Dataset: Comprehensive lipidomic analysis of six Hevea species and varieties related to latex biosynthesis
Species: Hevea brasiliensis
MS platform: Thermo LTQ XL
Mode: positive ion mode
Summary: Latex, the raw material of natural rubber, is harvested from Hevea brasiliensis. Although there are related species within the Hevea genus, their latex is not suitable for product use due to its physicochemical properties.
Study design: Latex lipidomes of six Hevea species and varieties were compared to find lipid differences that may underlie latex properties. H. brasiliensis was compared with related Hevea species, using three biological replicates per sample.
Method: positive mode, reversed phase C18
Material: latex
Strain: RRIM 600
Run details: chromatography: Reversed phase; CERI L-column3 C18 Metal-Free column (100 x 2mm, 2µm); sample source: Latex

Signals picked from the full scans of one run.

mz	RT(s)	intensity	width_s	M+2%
224.2	686	1.3e3	12	-
331.2	688	3.2e3	23	-
401.1	688	2.7e3	32	-
519.2	688	3.0e3	13	-
349.2	688	2.4e3	9	-
341.1	690	6.1e3	9	-
523.3	690	3.6e3	11	-
223.1	692	5.9e3	38	-
1106.6	692	3.4e3	118	-
309.3	692	2.8e3	15	-
359.0	696	4.5e3	10	-
281.1	696	4.0e3	102	-
283.3	697	3.4e3	60	-
209.1	698	2.3e3	11	-
737.2	699	2.5e3	5	-
371.1	700	6.3e3	31	-
341.1	700	5.5e3	11	-
698.2	700	3.9e3	52	-
791.3	700	2.9e3	9	-
596.1	700	1.8e3	4	-
297.1	701	2.6e3	27	-
381.3	702	3.6e3	4	-
225.0	702	2.9e3	22	-
497.2	702	5.4e3	4	-
621.2	702	2.8e3	43	-
597.3	704	2.6e3	14	-
221.1	704	3.5e3	4	-
790.4	706	4.0e3	31	-
249.1	706	3.3e3	58	-
209.0	706	1.9e3	8	-
445.1	706	2.4e3	15	-
371.1	708	5.4e3	18	-
501.4	708	2.1e3	11	-
504.2	708	1.8e3	8	-
331.2	710	4.1e3	61	-
349.2	710	2.7e3	10	-
443.3	710	2.1e3	11	-
487.3	712	3.1e3	13	-
596.2	713	2.3e3	9	-
461.4	713	1.6e3	7	-
341.1	714	5.0e3	4	-
532.4	714	4.2e3	55	-
506.5	714	2.1e3	19	-
415.0	715	5.9e3	19	-
223.1	715	5.9e3	41	-
497.2	715	5.2e3	53	-
221.1	715	2.8e3	14	-
352.3	716	1.7e3	6	-
401.1	716	2.5e3	18	-
219.2	717	2.9e3	32	-
554.6	718	4.4e3	20	-
1129.9	718	5.7e3	140	-
992.2	718	2.2e3	6	-
231.2	718	1.9e3	6	-
341.1	719	4.9e3	3	-
281.1	719	3.8e3	39	-
297.1	719	3.0e3	9	-
519.2	719	2.6e3	21	-
698.2	726	3.5e3	10	-
745.3	726	3.4e3	51	-
791.3	726	3.2e3	11	-
519.2	726	2.9e3	5	-
1260.6	727	3.0e3	17	-
349.2	727	2.9e3	15	-
299.1	728	6.1e3	58	-
415.1	728	4.2e3	109	-
519.2	729	2.0e3	10	-
221.1	731	3.0e3	47	-
225.0	731	2.6e3	8	-
401.1	733	2.7e3	19	-
1146.6	733	2.7e3	16	-
341.1	733	5.9e3	18	-
485.4	733	3.6e3	12	-
429.1	734	6.3e3	47	-
716.2	734	6.1e3	35	-
581.7	734	1.8e3	6	-
1011.0	735	3.2e3	9	-
487.3	735	2.3e3	18	-
445.4	735	2.2e3	8	-
790.4	736	3.5e3	16	-
639.2	736	3.1e3	28	-
737.2	736	2.7e3	28	-
519.2	736	2.8e3	9	-
297.1	737	2.5e3	17	-
687.2	738	3.0e3	27	-
731.5	739	2.9e3	8	-
791.3	739	2.7e3	8	-
485.4	740	3.5e3	21	-
219.2	740	3.0e3	7	-
580.6	740	3.9e3	12	-
335.1	740	2.4e3	10	-
776.5	741	3.6e3	6	-
775.4	741	3.1e3	5	-
209.1	742	2.4e3	8	-
883.2	742	1.9e3	9	-
698.2	743	5.0e3	83	-
225.0	743	2.4e3	25	-
1303.2	743	1.9e3	10	-
223.1	744	6.0e3	9	-
519.2	746	3.8e3	20	-
580.6	746	3.2e3	9	-
341.1	748	5.5e3	15	-
791.3	749	3.4e3	9	-
504.1	749	2.8e3	12	-
445.4	751	2.0e3	5	-
503.1	752	5.1e3	20	-
219.2	752	2.5e3	6	-
1135.0	753	3.8e3	11	-
1135.5	756	2.9e3	9	-
297.1	757	4.2e3	17	-
209.1	757	2.2e3	23	-
687.2	759	3.3e3	56	-
791.2	761	2.2e3	11	-
504.2	763	2.2e3	8	-
485.4	764	2.6e3	11	-
225.0	765	2.6e3	11	-
584.4	767	3.7e3	11	-
519.2	767	2.9e3	39	-
790.4	769	4.0e3	54	-
1106.6	769	3.1e3	28	-
310.3	770	2.1e3	9	-
1146.6	771	2.2e3	17	-
221.1	773	3.4e3	46	-
534.6	773	3.3e3	18	-
341.1	774	5.3e3	13	-
1260.6	776	3.3e3	17	-
487.3	776	2.7e3	17	-
281.1	778	3.9e3	25	-
209.1	781	3.3e3	12	-
227.1	781	1.6e3	16	-
489.3	785	2.7e3	14	-
582.6	785	2.7e3	23	-
532.4	788	3.7e3	81	-
341.1	790	5.8e3	18	-
865.2	792	6.3e3	11	-
737.2	792	3.7e3	80	-
203.1	793	1.4e3	8	-
716.5	793	5.8e3	7	-
688.4	793	3.0e3	8	-
356.1	794	2.3e3	26	-
653.5	794	1.8e3	5	-
560.6	795	3.3e3	27	-
595.2	796	6.2e3	54	-
744.4	796	3.7e3	7	-
331.2	796	2.7e3	20	-
341.1	797	5.3e3	18	-
639.2	797	3.1e3	33	-
483.4	799	3.3e3	26	-
791.2	801	3.9e3	41	-
297.1	806	3.0e3	36	-
356.1	806	2.2e3	7	-
281.1	807	3.6e3	9	-
349.2	808	2.2e3	17	-
751.6	810	6.4e3	16	-
932.7	810	2.0e3	10	-
762.3	811	3.4e3	78	-
231.1	811	3.0e3	5	-
767.3	811	2.3e3	13	-
414.3	812	4.2e3	18	-
752.6	812	2.9e3	8	-
519.2	813	2.3e3	10	-
823.6	814	4.1e3	9	-
393.3	816	4.3e3	17	-
401.1	818	3.4e3	85	-
281.1	821	4.0e3	24	-
990.8	824	2.6e3	9	-
313.3	824	2.5e3	17	-
487.3	824	2.5e3	13	-
978.7	825	5.7e3	11	-
790.4	825	2.8e3	14	-
231.2	826	5.8e3	13	-
784.5	826	3.1e3	6	-
950.6	826	4.6e3	8	-
700.5	826	3.5e3	7	-
299.1	828	6.5e3	95	-
979.7	828	3.1e3	12	-
297.1	829	3.6e3	58	-
677.5	829	2.6e3	17	-
341.1	830	6.2e3	9	-
562.6	830	3.2e3	13	-
483.3	830	3.0e3	9	-
467.4	830	2.4e3	7	-
790.4	831	3.8e3	49	-
687.2	831	2.9e3	17	-
219.2	833	3.6e3	59	-
767.3	833	2.3e3	25	-
341.1	835	5.0e3	6	-
717.2	835	2.8e3	14	-
762.4	837	3.0e3	38	-
807.2	838	3.4e3	10	-
299.1	839	5.4e3	49	-
547.5	839	4.7e3	17	-
639.2	839	3.0e3	13	-
519.2	839	2.9e3	26	-
356.1	839	2.4e3	7	-
487.3	839	2.4e3	16	-
687.2	840	4.1e3	27	-
341.1	841	5.9e3	11	-
698.2	841	5.3e3	188	-
504.1	841	2.2e3	9	-
